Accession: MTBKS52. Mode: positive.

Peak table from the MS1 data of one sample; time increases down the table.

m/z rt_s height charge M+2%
147.946 1122 6.1e0 - -
143.960 1122 3.6e1 - -
163.941 1123 1.7e1 - -
287.879 1123 7.1e0 - -
116.952 1123 7.1e0 - -
235.858 1124 1.2e1 - -
154.997 1124 7.1e0 - -
213.914 1124 6.5e0 - -
112.960 1124 1.0e1 - -
135.949 1125 3.2e1 - -
158.005 1125 6.1e0 - -
108.967 1125 5.1e0 - -
111.030 1126 6.1e0 - -
131.932 1126 6.1e0 - -
186.955 1126 3.1e1 - -
140.995 1126 8.1e0 - -
101.970 1128 9.1e0 - -
125.965 1128 5.1e0 - -
193.919 1128 2.4e1 - -
246.857 1130 1.7e1 - -
128.957 1130 4.6e1 - -
145.933 1131 5.1e1 - -
156.964 1131 6.1e0 - -
130.972 1132 4.2e1 - -
186.959 1132 2.8e1 - -
410.745 1133 5.1e0 - -
142.966 1134 2.6e1 - -
139.970 1134 2.6e1 - -
408.770 1134 1.7e1 - -
414.719 1134 1.4e1 - -
275.877 1134 9.1e0 - -
101.944 1135 5.5e0 - -
136.944 1135 5.1e0 - -
115.945 1137 5.1e0 - -
259.870 1137 5.1e0 - -
107.955 1138 1.9e1 - -
235.869 1138 1.1e1 - -
246.860 1139 1.2e1 - -
100.933 1140 1.9e1 - -
182.958 1141 1.3e1 - -
